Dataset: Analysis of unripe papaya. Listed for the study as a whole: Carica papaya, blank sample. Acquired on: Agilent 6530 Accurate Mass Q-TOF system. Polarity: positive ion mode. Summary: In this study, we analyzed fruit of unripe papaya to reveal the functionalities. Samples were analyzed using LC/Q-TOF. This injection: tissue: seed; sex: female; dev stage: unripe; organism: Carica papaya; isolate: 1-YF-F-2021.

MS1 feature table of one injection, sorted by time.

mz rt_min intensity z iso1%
658.848 1.64 1.3e3 - -
387.918 1.64 1.3e3 - -
640.879 1.64 3.6e3 - -
244.000 1.64 3.5e3 - -
440.966 1.64 3.4e3 - -
414.886 1.64 3.4e3 - -
187.064 1.64 3.1e3 - -
542.877 1.64 2.7e3 1 47
140.965 1.64 2.7e3 - -
441.965 1.64 2.6e3 - -
336.921 1.64 2.5e3 - -
270.025 1.64 2.2e3 - -
139.969 1.64 2.0e3 - -
584.885 1.64 1.9e3 - -
524.900 1.64 1.9e3 - -
558.859 1.64 1.8e3 - -
657.854 1.64 1.8e3 - -
416.877 1.64 1.7e3 - -
154.964 1.64 1.6e3 - -
497.908 1.64 1.6e3 - -
140.913 1.64 1.6e3 - -
600.863 1.64 1.5e3 - -
582.886 1.64 1.4e3 - -
86.992 1.64 1.2e3 - -
371.955 1.64 1.2e3 - -
412.922 1.65 3.3e3 - -
442.961 1.65 3.3e3 - -
424.953 1.65 3.1e3 - -
638.879 1.65 2.9e3 - -
639.882 1.65 2.6e3 - -
656.857 1.65 2.6e3 - -
271.942 1.65 2.5e3 - -
370.956 1.65 2.5e3 - -
654.857 1.65 2.5e3 - -
526.898 1.65 2.2e3 - -
557.863 1.65 2.0e3 - -
468.907 1.65 1.8e3 - -
643.864 1.65 1.7e3 - -
644.852 1.65 1.4e3 - -
201.042 1.65 3.1e3 - -
353.944 1.65 3.0e3 - -
257.936 1.65 3.0e3 - -
411.922 1.65 3.0e3 - -
642.867 1.65 2.3e3 - -
528.873 1.65 2.1e3 - -
655.859 1.65 2.1e3 - -
285.029 1.65 1.9e3 - -
301.044 1.65 1.9e3 - -
525.901 1.65 1.7e3 - -
500.900 1.65 1.6e3 - -
456.938 1.65 1.4e3 - -
527.895 1.65 1.4e3 - -
146.994 1.65 1.3e3 - -
626.863 1.65 1.2e3 - -
452.901 1.65 1.2e3 - -
386.924 1.65 3.4e3 - -
230.889 1.65 3.3e3 - -
300.901 1.65 2.7e3 - -
88.951 1.65 2.1e3 - -
286.922 1.65 1.7e3 - -
458.860 1.65 1.6e3 - -
328.981 1.65 1.6e3 - -
339.962 1.65 1.6e3 - -
298.000 1.65 1.5e3 - -
484.887 1.65 1.5e3 - -
430.881 1.65 1.3e3 - -
274.951 1.65 1.3e3 - -
612.882 1.65 1.3e3 - -
265.929 1.66 1.9e3 - -
671.840 1.66 1.7e3 - -
670.840 1.66 1.6e3 - -
466.876 1.66 1.6e3 - -
429.895 1.66 1.5e3 - -
672.836 1.66 1.4e3 - -
171.054 1.66 1.4e3 - -
628.861 1.66 1.4e3 - -
330.898 1.66 1.3e3 - -
556.863 1.66 3.0e3 - -
298.941 1.66 2.9e3 - -
263.932 1.66 2.5e3 - -
344.870 1.66 2.5e3 - -
541.880 1.66 2.3e3 - -
444.874 1.66 2.2e3 1 33
338.961 1.66 2.1e3 - -
115.020 1.66 2.1e3 - -
202.933 1.66 1.7e3 - -
116.983 1.66 1.2e3 - -
144.002 1.67 3.0e3 - -
443.877 1.67 2.0e3 - -
270.027 1.67 1.9e3 - -
329.895 1.67 1.2e3 - -
427.902 1.67 2.7e3 - -
273.950 1.67 1.4e3 - -
458.851 1.67 1.5e3 - -
88.947 1.68 1.6e3 - -
234.177 1.69 2.2e3 - -
143.958 1.69 1.3e3 - -
140.959 1.70 2.9e3 - -
142.960 1.70 1.3e3 - -
157.169 1.70 1.7e3 - -
153.949 1.70 1.4e3 - -
145.142 1.71 1.5e3 - -
149.952 1.72 3.2e3 - -
131.128 1.72 1.7e3 - -
262.148 1.72 1.5e3 - -
232.136 1.72 1.3e3 - -
188.174 1.73 2.9e3 - -
257.195 1.73 2.2e3 - -
351.216 1.73 1.3e3 - -
113.963 1.73 1.3e3 - -
243.105 1.73 1.2e3 - -
123.593 1.74 1.5e3 - -
471.216 1.74 1.5e3 - -
128.951 1.74 1.3e3 - -
218.145 1.74 1.7e3 - -
96.961 1.74 1.5e3 - -
146.081 1.74 1.3e3 - -
129.104 1.74 1.3e3 - -
112.958 1.74 1.2e3 - -
158.001 1.75 2.4e3 - -
151.948 1.75 1.7e3 - -
350.227 1.75 1.3e3 - -
84.080 1.75 1.4e3 - -
344.144 1.75 1.3e3 - -
195.611 1.75 1.2e3 - -
291.153 1.75 2.6e3 1 25
246.096 1.75 2.0e3 - -
264.106 1.76 2.5e3 - -
215.091 1.76 2.2e3 - -
351.210 1.76 1.8e3 - -
304.150 1.76 3.4e3 - -
300.117 1.76 3.3e3 - -
319.152 1.76 2.4e3 - -
335.071 1.76 1.7e3 - -
170.091 1.77 2.2e3 - -
324.128 1.77 3.4e3 1 17
144.064 1.77 3.2e3 - -
248.056 1.77 1.7e3 - -
243.096 1.77 1.2e3 - -
338.181 1.77 2.3e3 - -
116.070 1.77 2.0e3 - -
306.118 1.77 1.6e3 - -
185.068 1.77 1.5e3 - -
347.118 1.78 2.0e3 - -
248.060 1.78 1.8e3 - -
223.023 1.79 3.0e3 - -
390.945 1.79 1.7e3 - -
194.031 1.79 3.5e3 - -
336.841 1.79 2.5e3 - -
399.906 1.79 1.2e3 - -
236.903 1.79 2.3e3 - -
202.028 1.79 2.0e3 - -
418.952 1.80 3.1e3 - -
356.083 1.80 2.1e3 - -
375.129 1.80 1.7e3 1 31
651.792 1.80 1.4e3 - -
588.873 1.80 1.3e3 - -
202.064 1.80 1.2e3 - -
404.827 1.80 2.6e3 1 21
488.787 1.80 2.6e3 - -
315.947 1.80 2.4e3 - -
253.028 1.80 1.9e3 - -
265.109 1.81 3.8e3 - -
322.863 1.81 2.4e3 - -
352.814 1.81 1.9e3 - -
670.837 1.81 1.8e3 - -
572.749 1.81 1.7e3 - -
586.873 1.81 1.7e3 - -
190.911 1.81 1.7e3 - -
410.984 1.81 1.4e3 - -
656.709 1.81 1.3e3 - -
462.765 1.81 2.7e3 - -
418.047 1.81 2.5e3 - -
464.053 1.81 2.4e3 - -
375.125 1.81 1.8e3 - -
490.786 1.81 1.7e3 - -
567.829 1.81 1.5e3 - -
502.916 1.81 1.4e3 - -
321.868 1.81 1.3e3 - -
504.760 1.81 1.2e3 - -
610.716 1.82 3.0e3 - -
444.790 1.82 2.1e3 - -
694.677 1.82 2.1e3 - -
168.044 1.82 1.7e3 - -
714.649 1.82 1.4e3 - -
946.572 1.82 1.3e3 - -
878.575 1.82 3.7e3 1 32
220.040 1.82 3.7e3 - -
442.794 1.82 3.7e3 - -
294.843 1.82 3.5e3 - -
358.833 1.82 2.9e3 - -
528.754 1.82 2.9e3 - -
1046.500 1.82 1.7e3 1 51
778.637 1.82 1.7e3 - -
612.711 1.82 1.4e3 - -
962.538 1.82 2.9e3 - -
334.991 1.82 2.4e3 - -
862.603 1.82 1.8e3 - -
276.870 1.82 1.7e3 - -
963.554 1.82 1.3e3 - -
376.804 1.83 3.1e3 - -
630.685 1.83 1.7e3 - -
612.800 1.84 2.8e3 - -
632.773 1.84 2.4e3 - -
528.838 1.84 2.3e3 - -
406.911 1.84 1.8e3 - -
357.247 1.84 1.6e3 - -
726.758 1.84 1.6e3 - -
574.830 1.84 1.2e3 - -
444.878 1.84 2.7e3 - -
360.918 1.84 2.4e3 - -
560.829 1.84 1.6e3 - -
421.036 1.84 1.4e3 - -
614.799 1.84 1.3e3 - -
631.771 1.84 1.2e3 - -
474.871 1.84 3.8e3 - -
728.839 1.84 3.6e3 - -
181.960 1.84 2.8e3 - -
264.070 1.84 2.1e3 - -
383.089 1.84 1.6e3 - -
698.846 1.84 1.4e3 - -
265.046 1.84 1.2e3 - -
614.880 1.84 1.2e3 - -
548.899 1.85 3.1e3 - -
212.844 1.85 2.1e3 - -
530.926 1.85 1.6e3 - -
308.947 1.85 1.5e3 - -
276.957 1.85 1.5e3 - -
454.981 1.85 1.4e3 - -
446.966 1.85 1.3e3 - -
464.937 1.85 2.7e3 - -
648.964 1.85 2.5e3 - -
490.972 1.85 2.1e3 - -
492.965 1.85 1.8e3 - -
550.100 1.86 3.7e3 - -
363.005 1.86 3.2e3 - -
351.968 1.86 3.0e3 - -
207.011 1.86 2.3e3 - -
543.023 1.86 1.3e3 - -
192.997 1.86 3.7e3 - -
564.114 1.86 2.3e3 - -
289.079 1.86 2.2e3 - -
711.038 1.86 2.2e3 - -
336.948 1.86 1.7e3 - -
535.995 1.86 1.3e3 - -
761.043 1.86 1.2e3 - -
591.036 1.86 1.2e3 - -
731.042 1.86 1.2e3 - -
905.020 1.86 1.2e3 - -
355.041 1.87 3.5e3 - -
341.028 1.87 2.2e3 - -
383.082 1.87 1.8e3 - -
509.066 1.87 1.8e3 - -
695.069 1.87 1.4e3 - -
155.041 1.87 2.7e3 - -
325.037 1.87 2.6e3 - -
369.056 1.87 2.4e3 - -
201.034 1.87 2.0e3 - -
207.206 1.87 1.6e3 - -
525.053 1.87 1.2e3 - -
543.031 1.87 1.2e3 - -
168.009 1.87 3.5e3 - -
339.056 1.87 2.9e3 - -
298.992 1.87 2.1e3 - -
174.890 1.87 2.1e3 3 50
207.204 1.87 1.4e3 - -
215.051 1.87 1.4e3 - -
169.055 1.88 3.6e3 - -
306.058 1.88 2.5e3 - -
306.112 1.88 1.9e3 - -
353.072 1.88 1.4e3 - -
194.100 1.88 1.3e3 - -
304.148 1.88 2.9e3 - -
319.032 1.88 2.8e3 - -
276.047 1.88 2.2e3 - -
318.125 1.88 2.1e3 - -
465.114 1.88 1.8e3 - -
304.079 1.88 1.6e3 - -
322.035 1.88 1.3e3 - -
419.135 1.89 2.8e3 1 36
306.115 1.89 2.0e3 - -
325.123 1.89 1.3e3 - -
324.128 1.89 3.5e3 - -
317.091 1.89 3.1e3 - -
303.079 1.89 2.2e3 - -
150.078 1.89 1.7e3 - -
288.088 1.89 1.7e3 - -
472.163 1.89 1.4e3 - -
399.071 1.89 1.3e3 - -
449.141 1.89 3.6e3 1 37
274.184 1.89 1.3e3 - -
479.124 1.90 3.1e3 1 31
312.131 1.90 2.4e3 - -
323.138 1.90 2.1e3 - -
465.129 1.90 2.1e3 - -
435.138 1.90 2.1e3 - -
70.029 1.90 1.9e3 - -
194.098 1.90 1.5e3 - -
407.104 1.90 1.4e3 - -
725.239 1.90 1.4e3 - -
284.079 1.91 3.5e3 - -
260.094 1.91 3.4e3 - -
464.148 1.91 2.2e3 - -
611.185 1.91 2.1e3 - -
625.200 1.91 2.2e3 - -
413.086 1.91 2.1e3 - -
331.097 1.91 1.9e3 - -
493.140 1.91 1.6e3 - -
657.154 1.91 1.2e3 - -
461.182 1.92 2.4e3 - -
495.100 1.92 2.0e3 1 38
563.225 1.92 1.6e3 - -
626.194 1.92 1.3e3 - -
211.069 1.92 3.8e3 - -
479.130 1.92 2.5e3 - -
293.128 1.92 1.4e3 - -
275.128 1.92 1.2e3 - -
492.193 1.92 1.2e3 - -
561.127 1.92 1.4e3 - -
316.110 1.92 1.3e3 - -
739.256 1.93 3.7e3 1 31
131.143 1.93 3.4e3 - -
335.087 1.93 3.7e3 - -
349.097 1.93 1.9e3 - -
424.155 1.93 1.5e3 - -
112.039 1.93 1.2e3 - -
399.075 1.94 1.2e3 - -
150.072 1.94 1.8e3 - -
527.136 1.95 2.5e3 - -
651.238 1.95 2.4e3 - -
183.049 1.95 2.6e3 - -
208.060 1.95 1.7e3 - -
757.167 1.95 1.5e3 1 41
241.075 1.95 1.2e3 - -
625.114 1.96 1.9e3 - -
427.093 1.96 1.3e3 - -
225.086 1.96 3.4e3 - -
513.142 1.96 3.2e3 - -
90.055 1.96 1.6e3 - -
256.084 1.97 2.5e3 - -
529.092 1.97 3.5e3 - -
543.116 1.97 3.0e3 - -
641.082 1.97 2.3e3 - -
168.057 1.97 1.8e3 - -
324.124 1.97 1.6e3 - -
595.116 1.98 2.7e3 1 31
499.142 1.98 2.5e3 1 40
228.086 1.98 2.3e3 - -
478.170 1.98 2.2e3 - -
294.116 1.98 2.2e3 - -
263.106 1.98 2.0e3 - -
659.190 1.98 1.9e3 1 46
229.080 1.98 1.9e3 - -
449.167 1.98 1.7e3 - -
561.040 1.98 1.6e3 - -
230.102 1.98 1.5e3 - -
316.054 1.98 1.3e3 - -
489.186 1.98 2.9e3 - -
293.112 1.98 2.1e3 - -
261.105 1.98 1.9e3 - -
270.118 1.98 1.4e3 - -
234.992 1.98 1.2e3 - -
282.587 1.99 3.8e3 - -
489.190 1.99 3.2e3 - -
664.109 1.99 1.3e3 - -
235.094 1.99 2.6e3 - -
561.143 1.99 1.7e3 - -
353.148 1.99 1.2e3 - -
822.162 1.99 1.2e3 - -
104.070 1.99 3.8e3 - -
203.047 1.99 3.1e3 - -
591.187 1.99 2.4e3 1 41
606.188 1.99 1.7e3 2 54
246.095 2.00 2.7e3 - -
109.028 2.00 2.5e3 - -
762.246 2.00 2.2e3 2 81
418.152 2.00 1.7e3 - -
314.102 2.00 1.4e3 - -
261.036 2.00 2.7e3 - -
664.115 2.00 1.4e3 - -
602.204 2.00 1.2e3 - -
199.098 2.01 2.3e3 - -
218.104 2.01 1.5e3 - -
128.065 2.01 1.5e3 - -
206.103 2.01 1.4e3 - -
218.064 2.01 1.3e3 - -
397.141 2.01 1.3e3 - -
637.225 2.01 3.4e3 1 40
806.180 2.01 3.4e3 1 74
821.155 2.01 3.0e3 - -
438.169 2.01 2.6e3 - -
601.205 2.01 2.2e3 - -
146.076 2.01 1.6e3 - -
838.135 2.01 1.2e3 - -
486.178 2.01 1.2e3 - -
181.086 2.02 3.2e3 - -
164.069 2.02 2.8e3 - -
191.100 2.02 2.5e3 - -
247.085 2.02 1.8e3 - -
527.163 2.02 1.5e3 - -
